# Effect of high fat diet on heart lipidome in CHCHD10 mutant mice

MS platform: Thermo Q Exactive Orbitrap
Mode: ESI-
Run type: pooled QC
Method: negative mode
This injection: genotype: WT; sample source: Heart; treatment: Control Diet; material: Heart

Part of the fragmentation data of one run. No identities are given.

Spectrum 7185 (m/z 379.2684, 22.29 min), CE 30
311.1693 1000, 333.2635 344, 266.8557 155, 101.0271 139, 53.9277 117

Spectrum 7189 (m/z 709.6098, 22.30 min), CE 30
61.9880 1000

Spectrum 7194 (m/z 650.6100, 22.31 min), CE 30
305.9973 1000, 392.3487 899, 189.6462 842, 251.6748 828, 60.7888 812, 128.2633 811, 72.2561 755, 96.7472 700, 57.2607 683

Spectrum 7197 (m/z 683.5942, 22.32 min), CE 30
61.9880 1000

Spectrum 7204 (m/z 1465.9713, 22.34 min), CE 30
1004.9850 1000, 540.6827 998, 329.3249 978, 354.9044 919, 416.0049 907, 388.0433 895, 168.9966 798, 127.0829 716, 71.0570 699

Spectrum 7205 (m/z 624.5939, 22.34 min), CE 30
118.9657 1000, 437.6845 937, 238.8864 907, 140.8471 876

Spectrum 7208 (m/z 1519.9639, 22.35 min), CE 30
279.2331 1000, 152.9957 596, 78.9590 330, 303.2321 64, 96.9697 52, 415.2240 51, 327.2346 37, 743.4613 35, 433.2386 35, 91.8071 34, 563.7786 34, 830.4027 33, 133.0493 33, 123.3587 32, 625.4120 32, 376.2454 32, 375.8339 31, 752.5731 29

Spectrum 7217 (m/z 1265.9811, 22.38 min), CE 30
1217.9320 1000, 509.5435 950, 216.0363 893, 81.0002 753, 53.0673 747

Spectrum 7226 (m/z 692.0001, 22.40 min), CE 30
646.6145 1000, 392.3906 501, 353.7687 227, 479.9108 218, 567.9630 209, 495.9037 177, 349.3473 145, 390.3741 135, 395.8133 121, 235.2064 107, 367.3588 66, 616.6014 60, 437.8645 60, 465.8559 53, 261.2206 50, 480.9059 50, 366.3752 46, 379.8235 38

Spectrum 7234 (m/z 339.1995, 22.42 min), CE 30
339.1998 1000, 183.0123 61, 98.6678 13, 88.3214 12

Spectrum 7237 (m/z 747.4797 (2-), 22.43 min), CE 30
279.2326 1000, 280.2358 195, 152.9954 82, 279.2608 65, 1260.8044 59, 975.8157 52, 1092.9092 47, 944.0922 46, 92.4811 42, 73.8423 42, 192.5419 41, 140.1955 40, 238.8085 40, 147.0097 39, 170.3716 38, 153.2241 38, 128.2358 36, 50.7230 34

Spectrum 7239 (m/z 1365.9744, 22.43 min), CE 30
622.0038 1000, 1093.7715 945, 801.6037 883, 476.9444 877, 233.7706 832, 62.9575 774, 114.9013 763, 54.0111 574

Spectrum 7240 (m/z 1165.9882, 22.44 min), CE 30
289.1436 1000, 466.3280 841, 238.8336 815, 233.9901 814, 100.9798 807, 88.8986 720, 95.9320 708, 56.9746 634

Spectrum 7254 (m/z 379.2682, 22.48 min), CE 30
333.2632 1000, 139.4469 484, 75.9895 405, 204.2602 403, 60.5655 402, 103.2807 376, 53.1350 327

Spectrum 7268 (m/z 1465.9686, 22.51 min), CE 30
864.0309 1000, 707.6674 961, 1268.4351 925, 574.8546 900, 158.9065 748, 81.0106 654, 124.9712 628, 118.1033 594

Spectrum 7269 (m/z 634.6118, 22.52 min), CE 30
378.3723 1000, 634.6187 872, 422.8626 235, 237.2236 181, 335.3311 156, 263.2376 127, 525.8439 126, 591.3589 123, 387.9837 117, 136.0855 115, 401.3820 105, 304.3082 101, 164.8546 95

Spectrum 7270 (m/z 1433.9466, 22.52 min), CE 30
279.2329 1000, 152.9958 316, 78.9589 267, 876.9244 198, 1142.9252 184, 244.7303 163, 1194.0338 160, 1026.6024 158, 265.2196 158, 638.6429 146, 317.1022 145, 511.0834 137, 104.9755 125, 77.0436 110

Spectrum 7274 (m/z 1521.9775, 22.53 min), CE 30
279.2328 1000, 152.9957 496, 78.9590 283, 305.2485 268, 415.2259 100, 96.9693 56, 327.2334 49, 280.2370 47, 433.2351 44, 721.4731 37, 91.8054 34, 441.2413 26, 283.2428 23, 743.4635 23, 91.8116 11, 306.2523 10

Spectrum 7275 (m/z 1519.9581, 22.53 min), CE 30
279.2328 1000, 152.9958 623, 280.2371 309, 78.9590 281, 1382.0354 92, 512.8848 85, 83.5334 78, 167.0675 77, 207.4241 75, 85.2614 69, 136.2438 69, 51.8783 59, 51.9349 56

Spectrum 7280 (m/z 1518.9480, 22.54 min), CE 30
279.2318 1000, 91.8092 583, 152.9960 177, 280.2367 164, 466.0677 94, 467.9455 83, 190.0058 82, 145.3639 74, 51.8160 67, 77.6598 67

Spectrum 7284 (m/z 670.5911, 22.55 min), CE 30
91.8074 1000, 97.5284 186, 73.2653 182, 363.0493 175, 239.0647 172, 80.1728 165, 144.7378 165, 96.4821 154, 110.3114 149, 64.4634 145, 59.6450 144, 93.6214 143, 84.6377 140

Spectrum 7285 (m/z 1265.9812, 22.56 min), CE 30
1095.8793 1000, 980.7998 953, 682.7191 828, 594.3218 806, 501.9156 781, 311.3859 653, 110.1051 646, 76.0014 625

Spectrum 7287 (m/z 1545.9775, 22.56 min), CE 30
279.2327 1000, 152.9958 725, 78.9590 410, 281.2484 342, 415.2252 151, 327.2315 55, 96.9698 46, 1074.8960 41, 1136.7010 39, 1205.1079 36, 105.6721 36, 618.8754 36, 930.8692 35, 749.1323 35, 978.6050 33, 297.1621 33, 132.6172 29, 463.2300 28

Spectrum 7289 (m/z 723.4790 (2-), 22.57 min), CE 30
279.2328 1000, 152.9958 119, 280.2365 85, 415.2281 28, 61.9880 23, 904.3080 22, 91.8098 21, 841.4027 20, 856.9108 19, 195.3517 17, 151.7164 17, 447.0981 17, 293.4850 15, 101.7850 15, 96.2904 15, 274.8961 15, 78.9586 15, 81.7106 14

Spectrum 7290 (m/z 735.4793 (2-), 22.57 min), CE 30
279.2328 1000, 303.2321 129, 1349.9940 114, 313.0712 99, 100.1016 89, 499.4803 88, 123.2450 88, 92.3426 85, 280.2376 82, 182.6343 81, 265.8179 81, 118.4950 80, 103.2946 80, 91.9324 79, 244.1779 77, 114.6251 75

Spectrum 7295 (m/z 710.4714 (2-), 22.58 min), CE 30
279.2327 1000, 253.2172 265, 91.8068 215, 152.9957 99, 1151.5049 77, 645.6014 70, 280.2358 69, 533.7298 67, 219.7583 66, 444.9563 61, 141.4640 59, 83.1488 56, 738.8057 53, 96.1228 50, 147.2166 50, 154.1133 50, 102.4182 47, 109.2817 46

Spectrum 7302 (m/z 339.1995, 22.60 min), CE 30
339.1997 1000, 183.0121 86, 91.8054 42, 91.8111 36, 329.4866 21, 67.3311 14, 61.6774 14

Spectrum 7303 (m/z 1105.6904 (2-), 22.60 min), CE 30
279.2329 1000, 91.8079 203, 280.2357 86, 1367.8741 70, 152.9960 70, 339.0130 58, 1050.5253 56, 517.8215 53, 245.3873 51, 227.5002 50, 326.7738 49, 281.9487 48, 376.8254 48, 115.5540 46, 114.8688 46, 120.5556 45, 52.9798 42, 60.0554 38

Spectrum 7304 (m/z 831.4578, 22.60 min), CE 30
279.2330 1000, 152.9957 333, 78.9590 291, 831.4458 81, 695.5812 76, 415.2213 67, 599.5743 63, 519.6682 62, 464.4709 59, 135.9631 48, 54.0341 48, 59.0779 48

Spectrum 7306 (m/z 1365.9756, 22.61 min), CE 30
974.9832 1000, 475.3366 903, 130.1027 874, 85.8831 661
